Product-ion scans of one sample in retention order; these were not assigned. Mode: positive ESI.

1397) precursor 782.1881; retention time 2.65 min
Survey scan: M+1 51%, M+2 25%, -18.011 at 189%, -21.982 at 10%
(184.0732,1.00)
(184.0963,0.28)
(225.7615,0.26)
(256.1635,0.27)
(536.9696,0.34)
(640.3468,0.32)

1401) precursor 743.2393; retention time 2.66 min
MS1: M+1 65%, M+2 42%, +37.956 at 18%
(56.0183,0.04)
(59.0613,1.00)
(66.0500,0.04)
(113.0359,0.05)
(142.9465,0.05)
(175.9064,0.04)
(361.7565,0.05)
(376.0250,0.05)
(397.1558,0.05)
(479.2144,0.05)
(554.1287,0.04)

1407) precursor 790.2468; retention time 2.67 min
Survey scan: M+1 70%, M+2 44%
(65.1427,0.85)
(65.9744,0.77)
(174.7657,0.99)
(318.1711,0.97)
(496.8911,1.00)

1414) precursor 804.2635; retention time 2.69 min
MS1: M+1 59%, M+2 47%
(59.0612,0.92)
(113.8736,0.76)
(149.0233,0.87)
(205.9638,0.79)
(232.1698,0.87)
(339.3480,0.76)
(398.9431,0.76)
(679.8574,0.92)
(728.9543,1.00)

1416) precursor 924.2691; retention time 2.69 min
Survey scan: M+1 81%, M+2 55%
(66.9129,0.72)
(97.9758,0.75)
(305.8342,1.00)
(358.3676,0.92)
(388.2235,1.00)
(396.7358,0.96)
(873.0685,0.88)

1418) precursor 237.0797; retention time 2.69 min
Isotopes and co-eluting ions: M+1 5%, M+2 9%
(59.9583,0.21)
(73.6774,0.21)
(85.1828,0.24)
(107.9894,0.27)
(112.7812,0.25)
(124.4351,0.28)
(237.0793,1.00)

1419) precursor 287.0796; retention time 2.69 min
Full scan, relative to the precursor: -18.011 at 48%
(65.2962,0.56)
(110.4177,0.54)
(147.5197,0.63)
(164.8757,0.65)
(227.0209,1.00)
(235.9412,0.56)

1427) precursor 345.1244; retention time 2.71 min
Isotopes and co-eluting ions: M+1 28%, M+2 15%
(54.0668,0.11)
(82.9847,0.12)
(261.0302,1.00)
(276.7184,0.14)
(285.3003,0.15)
(334.1034,0.14)

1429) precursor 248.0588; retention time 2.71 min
(225.0426,1.00)

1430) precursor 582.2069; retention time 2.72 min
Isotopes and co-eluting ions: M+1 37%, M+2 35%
(62.0308,0.80)
(120.8731,0.90)
(259.8805,0.93)
(473.4406,1.00)
(481.4125,0.99)

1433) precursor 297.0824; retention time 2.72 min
(55.9138,0.06)
(69.0222,0.05)
(91.0578,0.25)
(225.0437,0.07)
(256.2630,0.32)
(259.2914,0.07)
(266.9992,0.20)
(281.0510,0.36)
(283.0300,1.00)

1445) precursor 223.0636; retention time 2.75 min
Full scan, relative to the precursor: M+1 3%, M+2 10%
(187.8537,0.07)
(205.1327,0.08)
(207.0318,0.18)
(223.0636,1.00)

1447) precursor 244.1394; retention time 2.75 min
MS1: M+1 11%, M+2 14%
(88.0617,0.02)
(101.0091,0.09)
(119.0191,1.00)
(137.0295,0.64)
(142.0349,0.61)
(157.9345,0.02)
(160.0456,0.29)
(161.0457,0.03)
(161.0659,0.86)
(179.0529,0.03)
(179.0763,0.75)
(184.0824,0.04)

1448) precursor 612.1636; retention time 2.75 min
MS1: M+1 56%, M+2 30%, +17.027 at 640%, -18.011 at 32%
(69.9772,0.25)
(91.0579,1.00)
(167.0556,0.37)
(167.0906,0.34)
(175.0842,0.29)
(191.1663,0.31)
(223.0632,0.35)
(355.0663,0.43)

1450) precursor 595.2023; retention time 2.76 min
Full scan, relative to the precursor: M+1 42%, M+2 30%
(59.0612,1.00)
(91.0580,0.76)
(138.8155,0.26)
(194.9391,0.30)
(308.7535,0.29)

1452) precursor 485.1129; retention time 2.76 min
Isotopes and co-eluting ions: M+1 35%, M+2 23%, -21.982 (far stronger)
(54.8595,0.61)
(59.4299,0.62)
(60.4091,0.55)
(71.2836,0.71)
(80.0692,0.64)
(84.6092,0.61)
(87.4774,0.67)
(219.5834,0.67)
(340.7026,1.00)
(410.9424,0.79)

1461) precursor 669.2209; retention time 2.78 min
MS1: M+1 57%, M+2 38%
(59.0612,1.00)
(91.0579,0.26)
(167.0563,0.22)
(188.8814,0.22)
(192.0261,0.20)
(473.8419,0.25)
(598.0499,0.24)

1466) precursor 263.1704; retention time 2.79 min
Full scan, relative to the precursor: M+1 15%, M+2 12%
(50.9886,0.02)
(101.0090,0.09)
(119.0192,0.97)
(137.0294,0.57)
(161.0400,0.16)
(161.0659,1.00)
(179.0518,0.07)
(179.0763,0.81)
(203.1127,0.05)
(214.1004,0.03)
(219.1911,0.03)
(221.1243,0.03)
(246.8540,0.03)

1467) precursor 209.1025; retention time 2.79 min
(90.0647,0.02)
(107.0495,0.06)
(135.0805,0.67)
(149.0234,0.71)
(149.0431,0.11)
(149.9113,0.02)
(167.0343,0.04)
(167.0555,1.00)
(169.0350,0.05)
(209.1019,0.07)

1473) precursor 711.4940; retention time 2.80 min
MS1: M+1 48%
(59.0613,1.00)
(84.9438,0.42)
(122.8607,0.45)
(271.0648,0.53)
(303.3409,0.50)
(311.9617,0.49)
(546.6453,0.54)

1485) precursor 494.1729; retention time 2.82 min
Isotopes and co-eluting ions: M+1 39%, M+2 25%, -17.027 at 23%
(55.9106,0.81)
(59.7207,0.80)
(82.5272,0.97)
(96.3965,0.91)
(131.0737,0.86)
(161.3246,0.94)
(237.0802,1.00)

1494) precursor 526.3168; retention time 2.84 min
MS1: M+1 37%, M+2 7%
(81.1156,0.49)
(130.8644,0.57)
(209.1182,1.00)
(487.9106,0.64)
(509.2940,0.67)

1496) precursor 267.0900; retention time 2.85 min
(62.1718,0.77)
(76.4904,0.91)
(82.7728,0.83)
(88.3706,0.87)
(165.4007,0.86)
(233.7399,1.00)

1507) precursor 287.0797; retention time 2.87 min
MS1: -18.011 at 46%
(56.5750,0.64)
(63.1413,0.59)
(88.3881,0.70)
(110.5397,0.67)
(184.8397,0.70)
(227.0214,1.00)

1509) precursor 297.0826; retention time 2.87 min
(73.0481,0.08)
(91.0579,0.32)
(91.9453,0.06)
(160.1291,0.06)
(178.1119,0.07)
(195.1925,0.07)
(225.0432,0.10)
(256.2633,0.27)
(266.9995,0.14)
(281.0520,0.23)
(283.0302,1.00)

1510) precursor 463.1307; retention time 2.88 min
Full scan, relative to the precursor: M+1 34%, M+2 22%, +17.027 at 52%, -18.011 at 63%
(73.0477,0.22)
(91.0579,0.89)
(113.1139,0.09)
(167.0551,0.48)
(222.9710,0.08)
(223.0636,0.71)
(225.0430,0.45)
(227.0215,0.09)
(281.0506,0.12)
(285.0092,0.13)
(299.0617,1.00)
(344.9784,0.09)
(355.0687,0.13)
(359.0284,0.29)

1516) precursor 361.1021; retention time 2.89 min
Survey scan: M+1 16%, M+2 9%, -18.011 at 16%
(113.0216,0.27)
(235.1634,0.23)
(258.9963,0.40)
(277.0077,1.00)
(295.9773,0.30)
(347.2266,0.25)

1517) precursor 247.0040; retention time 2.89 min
(104.9927,0.59)
(121.9934,0.32)
(124.0870,1.00)
(140.0043,0.36)
(163.0198,0.25)
(182.0247,0.25)
(205.9877,0.46)

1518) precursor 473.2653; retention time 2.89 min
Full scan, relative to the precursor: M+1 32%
(59.0612,1.00)
(61.4967,0.39)
(68.4028,0.41)
(101.5081,0.52)
(112.6666,0.46)
(124.8021,0.51)
(129.6470,0.45)
(130.9742,0.43)
(250.7210,0.52)

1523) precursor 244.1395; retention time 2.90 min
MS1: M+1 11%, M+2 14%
(101.0088,0.10)
(105.0612,0.01)
(119.0192,1.00)
(124.0244,0.03)
(137.0296,0.57)
(142.0350,0.55)
(143.0551,0.02)
(160.0455,0.29)
(161.0405,0.02)
(161.0659,0.69)
(179.0528,0.03)
(179.0764,0.62)
(184.0821,0.04)
(192.0686,0.01)

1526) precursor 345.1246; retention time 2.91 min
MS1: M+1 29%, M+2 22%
(50.9407,0.07)
(79.0244,0.08)
(226.9240,0.08)
(246.1115,0.09)
(261.0302,1.00)
(265.7379,0.10)
(267.0632,0.11)

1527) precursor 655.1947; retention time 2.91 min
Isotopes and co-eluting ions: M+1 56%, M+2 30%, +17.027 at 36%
(88.1048,0.35)
(91.0578,1.00)
(95.9451,0.32)
(131.0379,0.30)
(167.0551,0.63)
(272.7983,0.31)

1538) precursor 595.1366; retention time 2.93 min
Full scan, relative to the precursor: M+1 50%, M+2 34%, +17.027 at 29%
(59.0612,0.62)
(91.0581,1.00)
(160.1368,0.18)
(167.0556,0.46)
(214.1635,0.20)
(329.6901,0.19)
(374.9266,0.17)
(537.1618,0.18)
(562.0775,0.21)

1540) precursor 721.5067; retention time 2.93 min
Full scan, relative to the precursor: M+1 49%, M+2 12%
(59.0612,1.00)
(65.8947,0.15)
(204.1561,0.21)
(230.9253,0.17)
(696.3816,0.17)

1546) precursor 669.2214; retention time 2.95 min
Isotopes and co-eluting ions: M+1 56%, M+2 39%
(59.0613,1.00)
(279.8326,0.24)
(298.3672,0.23)
(505.7504,0.24)

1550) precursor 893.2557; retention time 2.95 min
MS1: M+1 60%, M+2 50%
(201.2473,0.85)
(253.2594,0.89)
(406.7396,1.00)
(651.0372,0.96)
(767.0912,0.96)

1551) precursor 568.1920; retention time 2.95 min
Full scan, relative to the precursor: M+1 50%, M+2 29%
(87.9973,0.76)
(91.0568,0.70)
(95.9523,0.95)
(176.1526,0.85)
(225.0445,0.89)
(237.0808,0.96)
(299.0610,1.00)
(535.3559,0.93)

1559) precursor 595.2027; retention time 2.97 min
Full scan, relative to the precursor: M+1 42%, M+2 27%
(57.0813,0.26)
(59.0612,1.00)
(91.0579,0.37)
(154.1410,0.32)
(295.1108,0.39)
(318.7289,0.36)
(370.0764,0.44)
(525.3978,0.33)
(574.9265,0.40)

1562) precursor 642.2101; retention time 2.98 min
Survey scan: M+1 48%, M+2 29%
(54.8180,0.63)
(59.7638,0.65)
(88.7944,0.83)
(99.2094,0.77)
(105.8135,0.79)
(116.5884,0.96)
(144.5661,0.78)
(164.4786,0.81)
(206.2582,0.76)
(524.0378,1.00)

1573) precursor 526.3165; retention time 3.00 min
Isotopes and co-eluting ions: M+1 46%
(209.1177,1.00)
(261.0167,0.68)
(314.8134,0.74)
(382.2759,0.79)
(515.0737,0.86)

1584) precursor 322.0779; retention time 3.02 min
(102.8910,0.33)
(104.9812,0.36)
(164.9511,0.34)
(233.2866,0.32)
(281.9103,0.37)
(299.0624,1.00)

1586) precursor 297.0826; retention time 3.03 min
(68.9988,0.07)
(73.0480,0.08)
(88.1093,0.07)
(89.9862,0.08)
(91.0578,0.24)
(95.9717,0.07)
(101.0302,0.08)
(198.1048,0.07)
(225.0443,0.17)
(249.9125,0.09)
(256.2643,0.39)
(266.9994,0.22)
(281.0506,0.39)
(283.0306,1.00)

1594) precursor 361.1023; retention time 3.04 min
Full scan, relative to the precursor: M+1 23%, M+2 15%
(69.8021,0.14)
(107.1994,0.16)
(121.3231,0.15)
(258.9977,0.52)
(277.0074,1.00)
(295.9789,0.36)

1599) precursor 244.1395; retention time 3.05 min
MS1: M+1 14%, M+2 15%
(101.0086,0.11)
(101.9504,0.02)
(119.0192,1.00)
(124.0245,0.04)
(137.0295,0.67)
(142.0350,0.67)
(143.0554,0.02)
(160.0454,0.34)
(161.0418,0.06)
(161.0658,0.91)
(179.0522,0.03)
(179.0763,0.80)
(184.0821,0.06)
(202.0924,0.04)

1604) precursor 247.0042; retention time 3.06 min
(104.9929,0.74)
(121.0165,0.50)
(121.9936,0.54)
(124.0874,1.00)
(140.0041,0.67)
(163.0201,0.48)
(182.0517,0.63)
(186.1701,0.27)
(205.0037,0.62)
(205.9876,0.86)
(222.8850,0.30)
(235.9978,0.34)

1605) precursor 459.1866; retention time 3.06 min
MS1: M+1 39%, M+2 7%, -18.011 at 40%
(71.9936,0.76)
(361.1485,0.95)
(399.1628,0.94)
(456.2758,1.00)

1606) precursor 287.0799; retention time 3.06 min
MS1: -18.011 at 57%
(50.9565,0.55)
(56.9341,0.59)
(129.9116,0.66)
(227.0211,1.00)

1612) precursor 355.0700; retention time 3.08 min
(73.0475,0.20)
(91.0580,1.00)
(173.0843,0.08)
(223.9556,0.09)
(285.0098,0.52)
(355.0701,0.33)

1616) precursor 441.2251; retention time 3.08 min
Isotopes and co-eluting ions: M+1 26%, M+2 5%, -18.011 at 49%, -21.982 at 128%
(59.8495,0.50)
(59.8748,0.43)
(77.0047,0.56)
(179.3797,0.55)
(190.4753,0.61)
(441.2219,1.00)

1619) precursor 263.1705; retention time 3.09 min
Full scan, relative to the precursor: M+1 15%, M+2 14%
(101.0091,0.06)
(101.9501,0.02)
(119.0192,0.85)
(137.0295,0.58)
(137.9708,0.02)
(143.0552,0.02)
(160.0457,0.02)
(161.0405,0.21)
(161.0659,1.00)
(179.0522,0.15)
(179.0763,0.88)
(184.0813,0.02)
(203.1133,0.05)
(221.1236,0.03)

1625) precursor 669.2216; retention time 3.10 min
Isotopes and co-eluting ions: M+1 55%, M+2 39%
(50.6120,0.23)
(59.0612,1.00)
(82.1330,0.30)
(136.8709,0.29)
(220.6305,0.32)

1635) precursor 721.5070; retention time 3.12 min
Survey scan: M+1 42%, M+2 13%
(57.9012,0.30)
(59.0612,1.00)
(63.0738,0.29)
(67.0913,0.32)
(73.0643,0.30)
(112.8822,0.34)
(372.9445,0.39)
(469.8908,0.38)
(661.0471,0.43)

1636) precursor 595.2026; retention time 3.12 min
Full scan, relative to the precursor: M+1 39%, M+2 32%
(59.0613,1.00)
(127.0448,0.40)
(263.9176,0.58)
(268.1667,0.46)

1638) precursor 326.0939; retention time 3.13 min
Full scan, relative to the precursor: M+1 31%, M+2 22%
(58.3247,0.11)
(62.1875,0.12)
(74.0212,0.11)
(80.8138,0.11)
(91.2484,0.12)
(97.7831,0.14)
(100.4423,0.14)
(105.1594,0.14)
(167.6712,0.14)
(192.1605,0.15)
(261.0304,1.00)

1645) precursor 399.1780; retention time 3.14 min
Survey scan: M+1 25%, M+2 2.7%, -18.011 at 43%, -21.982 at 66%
(122.0331,0.27)
(247.0119,0.31)
(333.0730,0.33)
(334.8904,0.40)
(399.1758,1.00)

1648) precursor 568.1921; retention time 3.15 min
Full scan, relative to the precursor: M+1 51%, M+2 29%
(64.0037,0.73)
(65.0421,0.77)
(322.9803,0.84)
(541.1844,1.00)

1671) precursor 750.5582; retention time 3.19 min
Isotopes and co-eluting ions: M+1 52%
(88.1125,1.00)
(258.7725,0.23)
(312.9115,0.22)
(526.4771,0.23)

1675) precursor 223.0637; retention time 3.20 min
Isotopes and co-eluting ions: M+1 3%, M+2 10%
(61.9362,0.10)
(67.0057,0.11)
(142.1215,0.09)
(205.1330,0.11)
(207.0329,0.14)
(209.0130,0.11)
(223.0634,1.00)

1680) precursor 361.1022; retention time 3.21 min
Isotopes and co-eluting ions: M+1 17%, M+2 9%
(62.9031,0.17)
(161.9766,0.25)
(186.9964,0.25)
(208.9324,0.26)
(258.9982,0.65)
(277.0070,1.00)
(295.9791,0.58)
(315.2607,0.24)

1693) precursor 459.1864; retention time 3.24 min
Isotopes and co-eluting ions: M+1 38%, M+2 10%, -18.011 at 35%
(103.0154,0.51)
(132.1295,0.56)
(282.2510,0.54)
(361.1501,1.00)
(399.1634,0.99)

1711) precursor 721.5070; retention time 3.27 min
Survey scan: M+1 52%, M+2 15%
(59.0613,1.00)
(104.9659,0.37)
(290.1688,0.42)
(293.6848,0.49)
(385.8190,0.46)
(555.5860,0.45)
(642.3156,0.42)

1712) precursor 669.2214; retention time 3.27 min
(59.0612,1.00)
(162.1598,0.43)
(289.7069,0.40)
(325.9102,0.39)
(394.2090,0.46)
(628.5560,0.45)

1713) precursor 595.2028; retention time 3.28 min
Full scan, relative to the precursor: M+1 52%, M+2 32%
(59.0610,1.00)
(113.0076,0.81)
(204.0699,0.84)
(330.0222,0.90)
(401.7687,0.81)
(447.7701,1.00)

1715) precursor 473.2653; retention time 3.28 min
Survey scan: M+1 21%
(59.0612,1.00)
(180.0733,0.80)
(216.0014,0.77)
(232.2355,0.79)
(239.9743,0.88)
(277.0971,0.94)
(447.0375,0.79)

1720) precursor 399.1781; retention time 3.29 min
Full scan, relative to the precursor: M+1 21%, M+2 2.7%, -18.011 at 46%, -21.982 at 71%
(51.4500,0.28)
(78.5792,0.38)
(84.4228,0.45)
(88.5613,0.35)
(136.9390,0.35)
(158.6951,0.45)
(170.1103,0.42)
(187.2687,0.35)
(399.1762,1.00)

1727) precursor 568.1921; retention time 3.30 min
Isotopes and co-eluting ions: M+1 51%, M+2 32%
(184.0350,0.80)
(196.8114,0.81)
(227.9850,0.73)
(344.6966,1.00)

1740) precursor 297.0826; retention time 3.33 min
(73.0476,0.10)
(91.0580,0.21)
(150.9846,0.09)
(225.0435,0.17)
(256.2636,0.46)
(266.9987,0.14)
(281.0512,0.34)
(283.0300,1.00)

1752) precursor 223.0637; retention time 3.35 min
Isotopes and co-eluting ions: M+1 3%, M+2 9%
(63.7957,0.08)
(64.5880,0.08)
(69.3542,0.08)
(82.5208,0.08)
(105.5290,0.10)
(121.7576,0.08)
(150.6622,0.09)
(154.7509,0.10)
(165.6667,0.12)
(176.0013,0.09)
(223.0637,1.00)

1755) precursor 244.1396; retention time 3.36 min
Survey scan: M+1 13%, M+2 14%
(101.0088,0.11)
(101.9502,0.03)
(119.0192,1.00)
(124.0248,0.02)
(137.0296,0.61)
(140.0554,0.02)
(142.0350,0.55)
(160.0455,0.32)
(161.0397,0.09)
(161.0659,0.65)
(179.0515,0.06)
(179.0764,0.64)
(184.0819,0.05)
(203.1139,0.02)

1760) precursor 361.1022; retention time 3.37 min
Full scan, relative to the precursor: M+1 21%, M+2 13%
(55.0052,0.13)
(66.9704,0.14)
(146.1527,0.17)
(161.1700,0.16)
(227.8949,0.20)
(246.9650,0.16)
(258.9982,0.34)
(276.7829,0.16)
(277.0081,1.00)
(313.2767,0.17)

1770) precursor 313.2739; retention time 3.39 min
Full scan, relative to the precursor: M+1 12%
(58.5998,0.91)
(60.4742,0.71)
(62.5378,0.90)
(68.0336,0.95)
(69.3261,0.87)
(96.2508,1.00)
(99.2825,0.86)
(103.9445,0.98)
(106.7776,0.95)
(119.8559,0.87)

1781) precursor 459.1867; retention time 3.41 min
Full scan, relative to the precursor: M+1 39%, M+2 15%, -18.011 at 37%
(58.0585,0.63)
(61.0702,0.68)
(85.1085,0.78)
(107.9010,0.67)
(152.0963,0.73)
(176.8644,0.76)
(215.8065,0.72)
(343.1379,0.79)
(361.1496,0.88)
(399.1666,1.00)

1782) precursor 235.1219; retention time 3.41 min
(54.3579,0.80)
(69.6667,0.87)
(78.0176,0.86)
(96.6266,0.81)
(158.2299,1.00)
(173.4742,0.95)

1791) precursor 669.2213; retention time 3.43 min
(59.0614,1.00)
(74.0576,0.69)
(181.8245,0.64)
(218.8779,0.75)
(245.0935,0.77)
(313.6624,0.87)
(522.1703,0.74)
(618.4847,0.78)

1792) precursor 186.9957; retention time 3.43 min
(81.9550,0.30)
(104.9929,1.00)
(121.9932,0.49)
(140.0037,0.38)
(145.0970,0.49)
(161.0375,0.38)

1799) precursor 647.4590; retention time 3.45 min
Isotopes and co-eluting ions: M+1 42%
(55.6408,0.38)
(59.1826,0.39)
(59.3348,0.44)
(67.2992,0.36)
(142.2559,0.52)
(145.5290,0.44)
(258.6927,0.52)
(441.5754,0.46)
(632.8173,0.60)
(640.8081,0.46)
(647.4526,1.00)

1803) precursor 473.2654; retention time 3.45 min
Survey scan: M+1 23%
(59.0612,1.00)
(85.9949,0.65)
(95.3698,0.62)
(98.9514,0.59)

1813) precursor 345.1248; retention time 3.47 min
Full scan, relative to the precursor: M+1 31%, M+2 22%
(53.8468,0.07)
(56.5017,0.06)
(59.9605,0.06)
(74.6474,0.07)
(84.1444,0.08)
(100.4757,0.08)
(103.2293,0.07)
(123.6930,0.09)
(234.6157,0.09)
(261.0303,1.00)
(285.2988,0.17)

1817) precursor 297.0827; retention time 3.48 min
(57.9416,0.08)
(91.0580,0.29)
(225.0433,0.12)
(236.1684,0.10)
(254.9463,0.13)
(256.2633,0.70)
(265.0200,0.11)
(266.9988,0.24)
(281.0515,0.38)
(283.0302,1.00)

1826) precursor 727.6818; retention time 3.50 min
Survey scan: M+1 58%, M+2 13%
(95.1121,0.62)
(138.0563,0.48)
(171.0145,1.00)
(203.9005,0.50)
(260.2449,0.51)
(278.0436,0.44)
(441.7028,0.48)
(533.7755,0.41)
(635.6990,0.44)

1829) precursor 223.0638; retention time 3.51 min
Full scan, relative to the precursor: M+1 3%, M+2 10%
(60.4956,0.12)
(69.5766,0.14)
(81.5959,0.12)
(83.1414,0.13)
(223.0637,1.00)

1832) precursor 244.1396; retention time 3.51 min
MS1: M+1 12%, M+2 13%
(76.9823,0.03)
(93.9116,0.03)
(101.0089,0.09)
(119.0193,1.00)
(124.0242,0.03)
(137.0296,0.76)
(142.0351,0.66)
(160.0457,0.31)
(161.0414,0.07)
(161.0659,0.78)
(179.0518,0.05)
(179.0762,0.71)
(184.0824,0.06)
(220.0624,0.03)

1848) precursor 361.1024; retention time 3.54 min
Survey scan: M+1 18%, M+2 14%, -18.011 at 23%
(56.9342,0.32)
(63.0495,0.28)
(66.0218,0.27)
(158.8773,0.35)
(224.7644,0.39)
(277.0089,1.00)
(335.0271,0.40)
(342.4155,0.43)

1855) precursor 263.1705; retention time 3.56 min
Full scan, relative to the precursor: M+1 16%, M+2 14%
(56.9351,0.03)
(101.0092,0.10)
(101.9502,0.05)
(119.0192,0.90)
(137.0296,0.65)
(137.9713,0.06)
(160.0453,0.04)
(161.0401,0.37)
(161.0659,1.00)
(179.0513,0.24)
(179.0762,0.82)
(198.0317,0.03)
(203.1127,0.06)

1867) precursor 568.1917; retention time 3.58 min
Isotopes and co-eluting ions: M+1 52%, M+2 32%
(50.6656,0.53)
(53.2522,0.65)
(53.8810,0.65)
(53.9729,0.58)
(89.5424,0.64)
(94.3840,0.61)
(107.4809,0.76)
(178.5057,0.71)
(182.3877,0.79)
(253.3218,0.88)
(317.4700,1.00)
(497.9016,0.78)

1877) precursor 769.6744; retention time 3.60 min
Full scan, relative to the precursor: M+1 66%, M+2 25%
(73.0570,0.90)
(99.0766,0.87)
(121.9889,1.00)
(555.4658,1.00)

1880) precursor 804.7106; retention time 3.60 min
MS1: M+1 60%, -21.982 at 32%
(67.0392,0.89)
(185.0738,0.90)
(332.0577,1.00)
(351.1789,0.96)
(352.2193,0.86)
(485.5251,0.94)

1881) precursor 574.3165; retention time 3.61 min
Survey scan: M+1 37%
(62.2308,0.66)
(82.7496,0.82)
(84.6668,0.87)
(90.6299,0.70)
(148.9461,0.77)
(169.1511,0.86)
(251.6598,1.00)
(268.3838,0.94)
(567.4948,0.95)

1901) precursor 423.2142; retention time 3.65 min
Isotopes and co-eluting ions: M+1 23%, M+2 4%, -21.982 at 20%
(54.3806,0.56)
(55.2012,0.69)
(60.2659,0.60)
(77.1688,0.64)
(94.2112,0.62)
(123.5144,0.66)
(216.6505,0.69)
(288.4263,0.75)
(423.2192,1.00)

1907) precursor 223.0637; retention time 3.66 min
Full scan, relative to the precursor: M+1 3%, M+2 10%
(74.3783,0.15)
(80.0666,0.21)
(80.3173,0.16)
(99.3127,0.17)
(150.7180,0.17)
(153.9276,0.18)
(208.3069,0.19)
(209.4632,0.21)
(223.0635,1.00)

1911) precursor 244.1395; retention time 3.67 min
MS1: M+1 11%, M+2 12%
(55.0524,0.04)
(101.0090,0.12)
(118.1050,0.05)
(119.0191,1.00)
(137.0297,0.53)
(142.0353,0.58)
(160.0456,0.31)
(161.0401,0.14)
(161.0659,0.69)
(179.0520,0.09)
(179.0765,0.69)
(223.0711,0.05)

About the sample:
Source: Homo sapiens
Instrument: Thermo Scientific Q Exactive Orbitrap
Study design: Phase I dose-escalation trial of intracerebroventricular transplantation of allogeneic neural stem cells in patients with secondary progressive multiple sclerosis. CSF was profiled by metabolomics and lipidomics at run-in and at follow-up times after transplantation to see time and dose responses.
Clinical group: secondary progressive multiple sclerosis
Time: 1 month after transplantation
Method: lipidomics positive mode
Treatment: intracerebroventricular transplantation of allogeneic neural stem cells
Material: cerebrospinal fluid
Dataset: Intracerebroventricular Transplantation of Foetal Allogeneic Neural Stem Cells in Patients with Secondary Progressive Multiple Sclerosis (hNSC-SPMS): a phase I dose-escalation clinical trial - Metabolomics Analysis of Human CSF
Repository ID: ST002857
